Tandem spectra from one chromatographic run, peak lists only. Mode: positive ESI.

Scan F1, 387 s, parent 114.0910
95.024 16
114.090 100

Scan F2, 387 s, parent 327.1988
91.054 88
107.048 33
113.096 33
149.023 27
169.097 27
171.020 35
185.025 35
214.027 25
284.263 33
285.275 28
303.276 33
307.211 29
308.285 28
327.195 100

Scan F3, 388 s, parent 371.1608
93.073 12
135.123 15
167.105 13
172.942 12
228.999 16
263.233 14
266.222 13
268.260 13
283.265 15
302.142 16
339.257 13
345.255 13
354.323 13
371.162 100

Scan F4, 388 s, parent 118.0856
109.651 9
118.086 100

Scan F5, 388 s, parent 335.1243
129.102 28
161.098 25
180.957 23
209.111 22
215.055 20
241.264 18
277.209 32
308.156 32
308.191 45
317.250 23
333.203 19
333.282 20
333.338 34
335.128 100

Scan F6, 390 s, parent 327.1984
91.053 97
135.042 48
144.063 76
159.011 77
159.116 47
161.097 48
162.099 62
200.213 77
231.073 47
247.123 50
247.244 47
285.285 100
286.294 47
309.925 72

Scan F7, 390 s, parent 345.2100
99.980 51
131.955 52
171.011 57
199.039 48
211.065 46
267.225 60
284.062 54
302.021 50
323.681 67
327.198 48
330.190 56
336.688 47
337.246 44
345.210 100

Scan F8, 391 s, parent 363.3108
89.057 100
94.071 42
135.044 50
161.098 48
169.198 34
172.112 44
195.123 38
250.254 30
261.215 27
301.139 43
341.171 38
349.286 53
350.282 36
363.305 42

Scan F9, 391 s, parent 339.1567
95.096 17
142.946 18
151.071 14
213.144 18
262.183 14
277.143 17
278.100 15
293.197 21
296.293 18
301.146 35
304.240 17
312.235 15
314.149 15
339.154 100

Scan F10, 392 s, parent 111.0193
88.023 100
97.052 27
99.014 91
106.881 51

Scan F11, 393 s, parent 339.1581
93.079 51
169.033 29
173.102 26
191.135 30
199.042 36
301.151 40
316.182 33
320.257 18
323.230 24
324.268 35
337.103 22
337.316 23
339.155 100

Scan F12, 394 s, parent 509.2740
85.099 10
104.105 7
133.085 8
184.091 7
222.135 7
227.201 8
228.115 8
233.081 9
339.155 7
355.278 8
398.833 8
429.318 100
429.386 8
430.321 30

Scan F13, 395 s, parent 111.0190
79.013 26
79.105 8
88.022 87
91.025 95
96.011 53
96.073 12
99.015 68
99.905 91
100.012 100
101.042 39

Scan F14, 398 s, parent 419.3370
94.073 65
122.063 79
159.113 65
187.152 100
189.163 64
222.859 77
246.186 73
300.271 67
307.187 66
359.302 70
385.262 71
402.191 64
409.326 65
417.286 90

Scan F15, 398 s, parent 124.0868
100.030 17
124.087 100

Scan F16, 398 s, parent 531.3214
133.087 69
163.026 57
228.136 45
254.096 48
257.240 45
291.237 46
313.734 46
364.305 52
382.761 43
393.913 42
451.365 100
452.374 62
519.007 53
529.369 67

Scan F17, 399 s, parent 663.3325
97.097 11
111.113 11
133.084 11
184.071 15
247.207 13
311.074 11
365.133 11
535.305 11
543.394 19
544.394 11
563.427 12
653.463 17
655.415 11
663.335 100

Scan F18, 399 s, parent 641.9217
89.026 26
124.079 29
317.697 24
338.247 26
373.096 26
523.354 25
552.355 25
561.400 56
562.397 40
563.390 39
633.408 35
639.400 100
640.408 45
641.920 75

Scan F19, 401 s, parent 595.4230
121.068 15
133.087 52
144.080 16
175.098 15
188.107 15
208.144 15
221.140 18
257.243 19
276.918 13
333.197 15
495.389 29
512.425 21
517.368 100
518.378 35

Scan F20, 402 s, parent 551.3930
111.117 41
117.089 56
133.084 98
169.198 50
177.113 50
178.112 53
213.218 44
450.277 67
520.879 67
542.876 100
543.382 79
544.395 58
545.359 65
545.861 53

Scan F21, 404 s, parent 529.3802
89.059 56
153.106 54
188.100 53
210.122 90
232.129 56
254.143 52
338.258 57
417.735 54
428.261 76
469.295 61
501.744 52
520.861 71
521.375 87
523.343 100

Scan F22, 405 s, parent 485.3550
89.059 100
102.066 46
133.085 58
166.091 50
175.098 81
177.113 73
210.119 55
254.138 65
276.161 45
395.228 81
395.725 49
477.339 42
479.325 87
479.822 75

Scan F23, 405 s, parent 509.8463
97.100 37
124.081 44
133.087 100
210.116 37
272.700 38
417.239 62
435.803 38
499.354 60
499.856 37
500.756 44
501.328 71
501.831 53
507.323 60
508.325 40

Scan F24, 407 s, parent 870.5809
133.088 10
291.047 8
363.243 8
398.805 7
453.390 7
702.682 8
733.422 7
866.641 14
867.137 8
867.407 8
867.618 10
868.490 8
869.029 7
870.584 100

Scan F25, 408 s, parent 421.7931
89.061 100
127.145 38
133.085 41
166.085 66
188.105 38
213.222 43
229.197 35
232.131 83
239.101 44
243.148 36
254.141 38
276.150 65
330.186 39
413.286 60

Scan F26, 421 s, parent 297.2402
125.064 36
137.129 33
161.128 45
165.127 32
165.158 47
220.910 48
230.095 43
233.895 39
237.239 45
239.237 38
259.121 45
263.234 36
281.245 33
297.241 100

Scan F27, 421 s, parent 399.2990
131.089 21
170.068 18
289.151 19
306.125 18
313.209 16
317.144 26
324.185 17
339.265 100
340.267 20
341.269 17
363.302 20
381.766 21
383.325 16
397.278 26

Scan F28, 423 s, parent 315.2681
85.064 59
109.100 57
123.116 55
129.145 46
137.127 50
173.131 46
177.158 51
215.181 80
216.112 51
229.194 95
233.187 52
297.254 75
299.257 45
315.266 100

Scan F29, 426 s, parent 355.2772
113.026 44
126.966 47
137.985 44
161.040 57
195.119 39
213.138 35
227.123 41
270.966 36
311.042 40
313.301 48
331.301 100
332.307 61
353.250 39
355.275 89

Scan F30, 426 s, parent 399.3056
86.059 18
114.089 25
187.103 19
228.037 21
250.928 23
268.859 19
272.217 21
301.134 24
310.223 25
311.302 21
339.269 38
396.427 25
397.381 18
399.306 100

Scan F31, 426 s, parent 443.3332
114.087 38
174.988 34
187.111 36
197.137 37
303.187 41
309.239 35
321.129 36
331.119 32
382.971 34
384.786 46
400.156 34
420.967 40
435.301 38
443.331 100

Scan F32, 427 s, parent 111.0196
88.019 13
96.007 48
97.028 100
100.012 44
101.012 71
109.024 29

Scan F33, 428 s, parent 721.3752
89.057 10
177.119 13
212.089 10
299.966 12
351.411 9
359.238 9
573.260 10
601.429 9
602.430 11
641.480 11
653.417 10
678.460 13
718.463 9
721.379 100

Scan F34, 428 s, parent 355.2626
133.104 42
140.047 49
146.026 46
165.166 47
213.153 62
223.200 41
242.086 46
263.230 42
264.246 100
302.063 46
313.299 52
331.213 46
331.299 84
340.334 56

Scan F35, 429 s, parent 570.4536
133.092 35
212.857 34
215.125 38
246.948 38
291.196 33
297.187 34
316.794 38
359.242 32
488.347 43
519.369 33
534.620 40
534.845 33
555.443 43
570.450 100

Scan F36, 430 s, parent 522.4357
85.062 24
137.096 20
145.121 100
155.107 21
175.137 26
181.008 21
215.142 23
217.177 26
247.129 21
299.993 20
475.299 35
498.489 20
519.989 33
522.435 27

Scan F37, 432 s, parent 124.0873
82.947 15
124.088 100

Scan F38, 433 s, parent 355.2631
79.019 16
95.017 26
95.088 25
99.062 23
145.110 19
253.219 16
289.249 18
303.180 19
311.219 22
313.283 19
319.197 18
331.376 28
349.312 22
355.261 100

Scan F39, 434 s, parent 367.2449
142.939 12
143.003 8
174.063 6
191.003 6
191.022 6
201.146 10
285.135 10
303.183 9
320.161 7
321.159 7
335.045 8
339.173 8
351.347 7
367.244 100

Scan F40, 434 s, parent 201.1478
96.937 19
125.968 23
127.110 30
128.954 23
135.942 13
145.122 23
156.969 15
158.961 23
162.013 21
163.131 11
170.094 16
172.094 27
201.147 100

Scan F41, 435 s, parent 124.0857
100.034 13
124.086 100

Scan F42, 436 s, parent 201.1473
84.042 53
85.073 41
97.937 32
127.114 26
128.951 40
132.097 30
145.115 33
158.966 30
160.944 28
165.094 26
176.973 22
183.138 23
184.032 26
201.147 100

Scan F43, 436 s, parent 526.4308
172.107 57
177.167 73
195.202 51
205.970 54
265.157 58
313.213 54
327.203 50
355.215 67
355.278 52
367.235 50
509.402 100
518.703 61
524.843 50
526.437 61

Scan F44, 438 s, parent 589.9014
89.062 53
144.073 56
221.139 51
276.157 59
285.287 56
311.264 49
330.751 49
374.260 51
483.273 69
553.903 47
559.367 49
578.940 49
582.397 49
589.899 100

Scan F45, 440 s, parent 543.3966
89.057 34
113.062 26
133.086 56
197.126 27
221.140 37
285.271 26
308.223 34
372.286 26
439.752 38
534.882 100
537.351 58
537.864 28
538.351 32
543.395 46

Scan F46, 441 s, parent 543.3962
133.083 93
137.108 56
144.080 55
197.226 56
207.777 55
227.129 53
266.174 60
275.220 56
389.244 54
507.273 63
534.889 73
537.349 100
537.870 68
540.411 66

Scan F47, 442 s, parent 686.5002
87.045 37
117.090 19
146.094 20
213.228 16
257.247 30
267.261 19
315.024 17
327.145 16
345.241 21
353.261 22
397.041 17
535.383 17
674.438 16
686.504 100

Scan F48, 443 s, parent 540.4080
113.134 27
117.093 32
133.086 27
157.104 28
223.031 27
224.062 22
231.058 23
295.684 28
328.196 25
428.246 22
489.239 28
490.797 22
504.824 24
540.409 100

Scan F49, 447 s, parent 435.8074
89.061 83
113.136 57
133.086 50
177.110 48
232.125 58
254.141 43
276.154 39
318.208 66
329.189 88
363.342 38
399.324 46
417.350 40
427.293 100
434.249 37

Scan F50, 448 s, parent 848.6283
89.058 48
111.115 27
131.067 25
133.065 27
133.087 25
231.040 25
249.149 24
455.327 25
591.103 31
721.579 25
726.881 28
733.165 25
751.460 25
848.625 100

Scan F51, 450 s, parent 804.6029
89.062 23
111.117 19
133.086 33
155.176 20
172.078 23
221.141 20
232.132 21
241.253 22
354.750 18
394.301 18
487.337 20
560.284 20
788.103 21
804.604 100

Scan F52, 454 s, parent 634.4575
177.111 4
215.125 4
220.842 4
233.139 4
255.216 4
301.141 4
418.259 4
423.156 4
433.843 4
448.498 4
595.942 4
599.032 4
623.835 5
634.456 100

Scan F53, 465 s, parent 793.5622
117.092 13
159.003 16
195.033 14
254.135 22
292.106 19
304.937 17
506.341 12
548.303 14
620.443 16
761.488 12
788.599 23
789.635 17
790.591 16
793.566 100

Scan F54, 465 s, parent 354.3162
113.077 69
115.073 78
158.100 81
183.006 91
193.136 100
224.074 82
241.098 75
288.979 82
295.278 78
307.240 70
311.218 67
329.277 81
331.303 85
337.028 72

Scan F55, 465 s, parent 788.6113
117.092 49
133.083 60
173.152 75
186.163 48
327.199 50
418.170 47
424.970 47
433.855 47
469.308 45
601.531 45
647.495 45
672.014 65
771.565 47
788.607 100

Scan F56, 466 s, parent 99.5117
88.002 100
97.029 91
99.513 66

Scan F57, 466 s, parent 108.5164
79.068 100

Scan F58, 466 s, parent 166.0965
107.021 29
124.086 61
125.071 26
127.051 27
148.088 34
149.074 29
166.100 100

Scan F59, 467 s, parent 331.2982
96.925 43
97.097 39
131.089 57
172.094 34
177.092 45
212.071 36
214.181 55
214.991 43
265.260 51
288.168 38
296.146 36
313.283 40
329.223 100
331.297 39

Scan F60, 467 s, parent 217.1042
133.931 17
135.924 17
136.086 15
156.994 18
157.101 8
158.083 24
175.095 17
176.117 5
176.952 15
183.070 15
190.111 17
199.096 17
217.104 100

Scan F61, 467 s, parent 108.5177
88.868 73
89.007 39
89.093 10
98.009 100
106.018 49

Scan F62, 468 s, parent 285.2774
81.001 14
117.090 39
125.129 30
126.071 33
135.114 26
160.033 21
163.070 34
234.111 23
238.886 36
247.239 23
261.235 25
261.894 61
282.898 23
285.274 100

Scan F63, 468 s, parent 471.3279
133.088 29
172.115 35
190.100 27
203.085 24
223.090 29
233.075 24
247.123 34
255.115 26
283.239 23
287.170 25
371.259 24
403.851 26
453.869 27
471.332 100

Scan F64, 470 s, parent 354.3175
95.084 41
99.115 56
109.104 49
117.073 42
127.111 44
158.961 50
161.070 44
240.089 42
295.251 51
297.112 45
331.303 68
332.306 50
333.315 45
354.318 100

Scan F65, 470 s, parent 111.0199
88.001 100
92.002 46
97.011 74
98.006 89
99.887 26
109.040 95
111.018 60

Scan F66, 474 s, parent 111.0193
79.015 100
88.021 77
97.009 80
109.015 96

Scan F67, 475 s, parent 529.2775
107.083 4
123.038 4
168.073 4
189.063 4
193.185 5
213.075 4
239.142 5
255.112 4
278.107 4
381.296 8
409.332 5
455.331 6
527.113 4
529.278 100

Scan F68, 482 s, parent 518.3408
85.101 37
161.106 41
185.119 41
209.126 40
210.112 38
218.098 41
245.143 42
276.161 38
309.282 66
438.489 39
443.293 39
507.845 38
516.397 56
518.344 100

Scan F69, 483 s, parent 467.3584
113.135 13
155.097 12
157.014 10
240.095 11
279.883 12
340.199 16
357.237 11
407.327 100
407.388 10
408.328 54
409.328 11
460.854 18
465.316 26
467.359 33

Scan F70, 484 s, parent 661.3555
101.096 8
165.094 8
239.086 10
261.299 8
265.143 9
271.214 8
289.097 7
329.230 7
541.405 8
543.407 7
581.471 9
607.944 8
614.150 9
661.354 100

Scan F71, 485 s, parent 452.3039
89.064 19
95.082 16
133.090 19
134.076 15
166.092 15
173.158 16
294.213 15
307.187 15
327.073 15
329.194 15
408.389 37
409.388 16
411.210 19
452.301 100

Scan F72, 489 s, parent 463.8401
115.111 60
117.089 57
152.108 35
173.154 100
174.161 40
214.161 68
231.192 46
239.154 33
243.179 61
272.194 42
289.232 79
378.321 34
428.341 35
443.301 34

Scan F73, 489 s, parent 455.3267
81.032 56
115.110 70
116.116 45
117.091 68
173.154 62
174.158 32
175.131 100
185.132 51
214.154 51
215.968 30
231.193 66
232.185 29
300.906 28
453.287 30

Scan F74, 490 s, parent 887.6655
101.098 12
115.112 29
157.129 12
173.152 100
175.130 18
191.168 11
231.193 48
232.202 18
233.173 22
291.220 12
489.314 10
742.008 11
867.513 11
887.672 22

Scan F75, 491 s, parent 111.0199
100.011 100

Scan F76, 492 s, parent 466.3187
81.028 14
107.973 27
116.116 13
118.917 13
152.069 13
173.152 32
185.128 14
213.103 13
254.115 16
273.196 12
405.671 12
447.332 12
463.324 15
466.320 100

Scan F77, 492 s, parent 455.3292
90.976 83
121.099 85
137.108 83
173.120 83
185.126 80
192.997 76
200.951 77
230.083 100
239.083 80
277.192 92
279.235 81
281.115 75
342.193 81
453.310 93

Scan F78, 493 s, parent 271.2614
76.038 58
149.074 51
149.137 100
158.070 45
160.106 54
169.092 64
199.121 49
211.195 49
232.156 51
243.164 48
252.199 61
255.223 42

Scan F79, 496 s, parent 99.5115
88.004 100
89.001 68
97.902 64

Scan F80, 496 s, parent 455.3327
101.061 21
110.018 20
140.062 21
177.124 23
198.995 21
240.092 22
304.989 23
355.203 19
398.008 19
401.235 22
413.350 29
414.034 21
453.333 54
455.335 100

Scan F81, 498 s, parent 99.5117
89.001 31
97.007 30
97.156 13
97.511 25
98.006 39
99.511 100

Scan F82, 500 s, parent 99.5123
98.004 100

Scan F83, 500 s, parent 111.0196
84.947 32
88.003 49
98.010 100
106.014 53

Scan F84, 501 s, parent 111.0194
88.001 40
97.009 96
100.011 100
106.014 39
109.021 60
111.021 75

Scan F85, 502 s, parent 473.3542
115.075 32
115.111 72
117.090 65
121.106 38
137.104 42
153.003 32
173.154 100
175.133 33
223.111 31
233.169 45
233.227 32
292.878 32
313.286 31
437.794 38

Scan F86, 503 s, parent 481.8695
81.030 54
115.111 90
117.091 100
118.094 27
173.110 21
173.153 48
174.152 29
175.132 66
186.141 24
214.151 26
233.173 51
272.204 26
291.217 36
371.234 22

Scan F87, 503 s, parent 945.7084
78.083 11
115.070 13
115.111 34
117.089 21
131.112 11
159.135 10
173.153 100
174.163 10
175.133 10
231.193 29
232.202 10
365.298 11
405.315 16
945.705 17

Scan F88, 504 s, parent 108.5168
98.013 100
99.513 55
99.740 46

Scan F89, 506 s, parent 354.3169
77.004 45
121.095 47
155.139 42
163.113 42
213.130 41
233.191 50
257.259 45
263.157 48
271.120 46
319.216 48
331.302 63
332.310 47
351.832 43
354.320 100

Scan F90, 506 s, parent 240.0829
90.978 43
99.123 28
105.034 29
138.967 38
158.077 49
172.096 100
173.100 34
175.072 31
181.088 40
202.858 26
222.070 23
226.940 38

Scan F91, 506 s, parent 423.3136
93.069 51
101.095 56
112.073 51
173.008 47
190.109 100
255.083 54
285.263 53
299.237 52
355.185 55
377.260 50
395.229 79
405.387 48
407.310 48
421.237 57

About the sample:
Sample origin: Homo sapiens
Instrument: maXis
Study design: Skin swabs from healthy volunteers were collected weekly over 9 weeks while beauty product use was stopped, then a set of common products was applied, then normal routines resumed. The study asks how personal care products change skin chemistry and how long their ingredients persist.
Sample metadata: clinical group: healthy; method: C18 positive ESI, maXis Q-TOF; time: week 0; treatment: personal products before study; material: skin swab, Arm
Data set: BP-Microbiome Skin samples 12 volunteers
